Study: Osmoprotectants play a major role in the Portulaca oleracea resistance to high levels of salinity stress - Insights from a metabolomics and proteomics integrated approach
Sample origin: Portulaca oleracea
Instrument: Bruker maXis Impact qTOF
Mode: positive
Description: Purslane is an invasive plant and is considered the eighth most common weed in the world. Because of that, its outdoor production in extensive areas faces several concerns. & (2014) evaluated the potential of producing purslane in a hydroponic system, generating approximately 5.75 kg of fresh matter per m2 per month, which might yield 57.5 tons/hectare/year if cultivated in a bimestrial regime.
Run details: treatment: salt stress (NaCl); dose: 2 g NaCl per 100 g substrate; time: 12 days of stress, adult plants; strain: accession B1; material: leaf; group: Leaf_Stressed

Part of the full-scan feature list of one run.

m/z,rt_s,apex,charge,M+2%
344.229,676,9.2e2,-,-
368.427,677,9.3e2,-,-
430.915,677,9.6e2,-,-
541.497,677,8.8e2,-,-
758.224,677,8.6e2,-,-
345.134,677,8.6e2,-,-
809.581,678,1.2e3,-,-
297.243,678,8.9e2,-,-
955.187,678,8.8e2,-,-
797.915,678,9.6e2,-,-
896.643,679,9.5e2,-,-
324.154,679,9.1e2,-,-
868.125,679,8.9e2,-,-
681.496,679,8.2e2,-,-
739.541,680,1.2e3,-,-
557.470,680,8.8e2,-,-
874.972,680,8.7e2,-,-
1012.728,680,8.2e2,-,-
306.895,681,1.1e3,-,-
406.331,682,1.0e3,-,-
954.685,682,8.6e2,-,-
835.941,682,8.2e2,3,-
693.494,682,8.2e2,-,-
345.133,682,8.4e2,-,-
817.263,682,8.3e2,-,-
509.851,683,1.0e3,-,-
778.235,683,9.6e2,-,-
623.033,683,1.0e3,-,-
839.103,683,9.3e2,-,-
923.015,684,1.0e3,-,-
438.381,684,9.2e2,-,-
758.554,684,8.4e2,-,-
300.897,684,1.0e3,-,-
468.391,684,8.9e2,-,-
495.835,684,8.3e2,-,-
700.511,685,1.1e3,-,-
1013.231,685,1.1e3,-,-
897.145,685,1.0e3,-,-
313.274,685,8.7e2,-,-
344.229,686,1.2e3,-,-
817.264,686,9.4e2,-,-
926.168,686,8.6e2,-,-
838.602,687,1.2e3,-,-
781.062,687,9.0e2,-,-
645.583,687,1.3e3,-,-
797.916,687,9.4e2,-,-
913.666,688,9.8e2,-,-
386.401,688,9.1e2,-,-
751.539,691,8.8e2,2,-
810.081,691,8.6e2,-,-
489.808,692,2.2e3,-,-
453.787,692,1.6e3,-,-
521.773,692,1.1e3,-,-
297.880,692,1.0e3,-,-
785.587,692,8.5e2,-,-
339.346,693,1.4e3,-,-
923.008,693,1.1e3,-,-
531.853,693,1.0e3,-,-
299.259,694,1.1e3,-,-
780.559,694,9.8e2,-,-
896.646,694,9.4e2,-,-
473.830,694,8.5e2,-,-
623.033,694,8.2e2,-,-
461.365,695,1.4e3,-,-
433.333,695,9.3e2,-,-
749.622,695,8.7e2,-,-
388.256,696,1.1e3,-,-
486.309,696,8.9e2,-,-
817.262,696,8.8e2,-,-
1041.749,696,8.9e2,-,-
353.267,696,8.8e2,-,-
787.585,696,8.6e2,-,-
545.471,697,1.7e3,1,-
529.498,697,1.6e3,1,-
720.193,697,9.8e2,-,-
855.626,697,8.9e2,-,-
509.850,697,8.6e2,-,-
1016.814,698,1.1e3,-,-
297.243,698,8.9e2,-,-
681.164,698,8.2e2,-,-
453.786,699,9.2e2,-,-
345.134,700,1.6e3,-,-
300.897,700,1.1e3,-,-
897.146,700,1.0e3,-,-
359.318,700,9.6e2,-,-
867.623,700,9.0e2,-,-
930.851,700,9.5e2,-,-
642.803,700,8.4e2,-,-
797.582,701,8.7e2,-,-
875.306,701,8.9e2,-,-
676.589,701,8.7e2,-,-
1012.726,701,8.2e2,-,-
727.581,703,1.6e3,-,-
777.898,703,9.5e2,-,-
788.586,703,8.7e2,-,-
1010.856,703,2.1e3,-,-
1031.787,703,1.4e3,-,-
1015.811,703,1.3e3,-,-
587.360,703,1.3e3,-,-
722.518,703,1.0e3,-,-
926.761,703,1.0e3,-,-
675.587,705,1.6e3,-,-
475.450,705,1.5e3,-,-
306.895,705,9.9e2,-,-
549.408,706,1.0e3,-,-
359.317,706,8.3e2,-,-
1011.859,706,1.5e3,-,-
711.607,706,1.2e3,-,-
1032.788,706,1.0e3,-,-
476.454,706,8.3e2,-,-
926.167,706,8.2e2,-,-
406.331,707,8.9e2,-,-
654.657,708,1.4e3,-,-
868.123,708,1.2e3,-,-
430.914,708,1.1e3,-,-
896.644,708,1.1e3,-,-
659.610,708,1.0e3,-,-
492.842,708,9.4e2,-,-
471.498,709,1.1e3,-,-
816.929,709,1.1e3,-,-
728.585,709,1.1e3,-,-
838.602,709,1.0e3,2,-
393.447,709,1.4e3,-,-
353.267,709,8.6e2,-,-
453.469,710,1.2e3,-,-
867.622,710,1.1e3,-,-
836.277,710,9.8e2,-,-
855.624,710,9.5e2,-,-
1521.978,710,1.0e3,-,-
739.875,710,1.0e3,-,-
367.114,710,9.6e2,-,-
495.834,710,9.5e2,-,-
409.384,711,2.0e3,-,-
461.363,711,1.1e3,-,-
388.256,711,1.0e3,-,-
324.154,711,9.6e2,-,-
810.082,711,8.6e2,-,-
739.209,713,1.1e3,3,-
923.015,713,1.1e3,-,-
954.686,713,8.6e2,-,-
872.918,714,1.9e3,-,-
550.631,714,9.2e2,-,-
359.318,715,9.1e2,-,-
780.559,715,8.8e2,-,-
706.653,716,1.2e3,-,-
749.624,716,8.5e2,-,-
617.552,716,8.4e2,-,-
758.885,716,8.2e2,-,-
873.179,716,1.4e3,-,-
486.309,716,8.6e2,-,-
664.469,718,9.1e2,-,-
912.537,719,1.2e3,-,-
873.913,719,1.2e3,-,-
902.587,719,9.6e2,-,-
870.933,719,9.6e2,-,-
878.695,720,1.2e3,-,-
482.407,720,1.1e3,-,-
297.243,720,9.9e2,-,-
871.231,720,1.9e3,-,-
915.566,720,1.8e3,-,-
877.750,720,1.2e3,-,-
872.904,721,2.2e3,-,-
875.364,721,1.7e3,-,-
876.039,721,1.5e3,-,-
903.569,721,1.1e3,-,-
876.590,721,2.1e3,-,-
873.165,721,1.8e3,-,-
875.986,721,1.3e3,-,-
901.587,721,1.1e3,-,-
886.560,721,1.0e3,-,-
916.570,722,1.5e3,-,-
877.788,722,1.2e3,-,-
593.278,723,2.2e3,1,-
876.709,723,1.3e3,-,-
961.547,723,1.3e3,-,-
911.536,723,2.4e3,-,-
885.555,723,1.2e3,-,-
887.567,723,1.2e3,1,-
869.561,723,1.0e3,-,-
759.223,723,8.2e2,-,-
875.037,724,1.7e3,-,-
876.740,724,1.4e3,-,-
869.639,724,1.1e3,-,-
300.896,724,8.7e2,-,-
875.047,725,1.6e3,-,-
867.624,725,9.8e2,-,-
873.273,725,2.1e3,-,-
876.694,726,1.0e3,-,-
871.396,726,2.2e3,-,-
315.159,726,8.4e2,-,-
874.975,727,1.7e3,-,-
751.537,727,1.1e3,-,-
876.996,727,8.5e2,-,-
877.809,728,1.5e3,-,-
855.626,728,8.6e2,-,-
489.808,729,1.1e3,-,-
873.155,729,1.0e3,-,-
359.317,730,9.5e2,-,-
872.436,730,1.6e3,-,-
778.235,731,1.1e3,-,-
344.230,731,9.9e2,-,-
1100.293,731,9.1e2,-,-
871.894,732,2.1e3,-,-
720.191,732,9.7e2,-,-
766.650,732,1.1e3,-,-
739.207,732,9.0e2,-,-
816.929,732,8.9e2,-,-
681.497,732,8.6e2,-,-
369.351,732,8.4e2,-,-
749.625,733,2.4e3,1,-
771.607,733,1.2e3,-,-
722.518,733,9.4e2,-,-
767.656,733,8.8e2,-,-
438.381,733,1.0e3,-,-
661.816,733,9.9e2,3,-
874.320,733,8.4e2,-,-
868.124,734,9.7e2,-,-
788.588,734,2.0e3,-,-
872.008,734,1.4e3,-,-
748.615,734,1.2e3,-,-
700.511,734,8.3e2,-,-
626.590,735,1.2e3,-,-
378.902,735,1.1e3,-,-
473.830,735,9.0e2,-,-
789.588,736,9.9e2,-,-
993.847,736,8.5e2,-,-
436.280,736,1.4e3,-,-
816.595,736,1.1e3,-,-
522.601,737,8.5e2,-,-
647.519,737,1.4e3,-,-
345.134,737,1.3e3,-,-
875.312,737,1.3e3,-,-
780.560,737,9.6e2,2,-
700.846,737,9.0e2,-,-
758.224,738,9.4e2,-,-
509.851,738,8.6e2,-,-
367.115,738,8.2e2,-,-
803.577,738,1.1e3,-,-
424.898,738,9.7e2,-,-
631.545,738,8.6e2,-,-
441.300,739,1.3e3,-,-
681.162,739,8.2e2,-,-
782.648,739,2.4e3,1,-
369.354,740,9.8e2,-,-
430.915,740,9.5e2,-,-
897.147,740,8.2e2,-,-
720.192,741,9.8e2,-,-
300.899,741,8.4e2,-,-
461.365,742,1.0e3,-,-
839.104,742,8.3e2,-,-
587.361,742,1.3e3,-,-
306.895,742,1.0e3,-,-
486.309,742,1.0e3,-,-
955.190,742,9.2e2,2,-
816.929,742,8.5e2,3,-
433.333,742,8.4e2,-,-
992.846,743,1.0e3,-,-
751.540,743,9.0e2,-,-
491.841,744,1.2e3,-,-
367.115,744,9.5e2,-,-
308.195,744,9.2e2,-,-
913.665,745,9.7e2,-,-
441.300,745,9.6e2,-,-
993.852,745,8.8e2,-,-
728.584,745,9.1e2,-,-
430.914,746,9.8e2,-,-
911.656,746,1.3e3,-,-
758.887,746,1.0e3,-,-
954.690,746,8.8e2,-,-
539.783,746,8.4e2,-,-
489.807,747,1.8e3,-,-
531.855,747,9.8e2,-,-
491.840,748,1.4e3,-,-
521.772,748,8.6e2,-,-
513.844,748,8.4e2,-,-
453.787,748,1.3e3,-,-
664.463,748,8.8e2,-,-
719.859,749,8.8e2,3,-
894.654,749,9.0e2,-,-
469.802,749,8.2e2,-,-
997.807,750,8.6e2,-,-
353.268,750,1.3e3,-,-
327.079,750,8.3e2,-,-
549.408,751,1.2e3,-,-
430.913,751,8.7e2,-,-
1521.978,751,8.2e2,-,-
850.620,751,1.9e3,-,-
855.960,751,9.9e2,-,-
902.593,751,9.5e2,-,-
895.685,751,8.2e2,-,-
890.728,752,1.8e3,1,-
345.134,752,1.4e3,-,-
681.496,752,9.8e2,-,-
664.469,752,8.5e2,-,-
851.623,753,1.3e3,-,-
777.902,753,9.3e2,-,-
913.666,753,1.0e3,-,-
367.114,753,9.9e2,-,-
886.618,754,1.4e3,-,-
700.845,754,8.9e2,-,-
836.279,754,8.7e2,-,-
817.266,755,8.5e2,-,-
583.467,755,1.5e3,-,-
424.898,755,1.1e3,-,-
887.621,755,9.8e2,-,-
371.103,755,8.5e2,-,-
758.888,756,9.0e2,-,-
912.661,756,8.5e2,-,-
654.334,756,9.2e2,-,-
313.275,756,8.7e2,-,-
642.805,756,8.3e2,-,-
507.515,757,8.8e2,-,-
584.470,757,8.7e2,-,-
860.738,757,8.2e2,-,-
438.381,757,1.1e3,-,-
538.447,758,1.4e3,-,-
868.126,758,1.1e3,-,-
444.378,758,9.8e2,-,-
719.858,758,9.3e2,-,-
809.582,759,9.1e2,-,-
983.709,759,8.4e2,-,-
881.667,759,9.3e2,-,-
780.560,760,9.9e2,-,-
1071.273,760,9.3e2,-,-
867.628,761,1.1e3,-,-
816.930,761,9.6e2,-,-
299.260,761,9.6e2,-,-
997.806,761,8.7e2,-,-
388.256,762,1.1e3,-,-
1013.232,762,8.8e2,-,-
896.645,762,8.2e2,-,-
777.900,763,1.2e3,-,-
739.206,763,9.8e2,-,-
910.536,763,9.2e2,-,-
720.194,763,8.8e2,-,-
1041.749,764,9.1e2,-,-
839.103,764,8.8e2,-,-
300.896,765,1.1e3,-,-
359.318,765,1.1e3,-,-
758.888,765,8.6e2,-,-
308.195,765,9.6e2,-,-
329.007,766,1.6e3,-,-
531.855,766,9.4e2,-,-
984.209,767,9.8e2,-,-
473.830,767,9.3e2,-,-
397.273,768,9.2e2,-,-
383.333,769,1.1e3,-,-
855.961,769,8.5e2,-,-
290.184,770,1.0e3,-,-
836.613,771,1.2e3,-,-
505.856,771,1.1e3,-,-
1042.254,771,1.1e3,-,-
984.209,772,8.2e2,-,-
297.244,772,9.1e2,-,-
753.644,773,9.0e2,-,-
720.194,773,8.7e2,-,-
353.268,773,8.5e2,-,-
616.569,774,1.2e3,-,-
739.207,774,9.6e2,-,-
549.410,774,8.8e2,-,-
482.408,775,1.3e3,-,-
433.334,776,9.2e2,-,-
758.554,776,8.4e2,-,-
1521.979,776,8.2e2,-,-
777.901,777,9.0e2,-,-
955.189,777,8.4e2,-,-
315.255,778,8.2e2,-,-
771.679,778,1.2e3,-,-
297.243,778,9.6e2,-,-
803.578,779,1.3e3,1,-
642.470,779,8.4e2,-,-
812.557,779,1.6e3,-,-
299.260,779,1.1e3,-,-
792.604,780,2.4e3,-,-
896.646,780,8.6e2,-,-
813.560,781,1.6e3,1,53
507.516,781,1.3e3,-,-
453.787,781,8.7e2,-,-
424.899,782,1.2e3,-,-
766.629,782,9.3e2,-,-
642.805,782,8.6e2,-,-
926.167,782,1.1e3,-,-
966.831,782,1.0e3,1,-
874.972,782,9.0e2,-,-
372.322,783,1.8e3,-,-
855.625,783,9.0e2,-,-
765.621,783,1.5e3,-,-
397.385,783,9.2e2,-,-
1071.271,783,8.3e2,-,-
787.602,784,1.2e3,-,-
780.560,784,1.1e3,-,-
810.084,784,9.5e2,-,-
797.917,784,8.2e2,-,-
1002.746,785,1.0e3,-,-
836.278,785,9.6e2,3,-
550.557,785,8.6e2,-,-
982.818,786,1.4e3,-,-
1129.317,786,9.6e2,-,-
838.602,787,1.1e3,-,-
1013.231,787,9.2e2,-,-
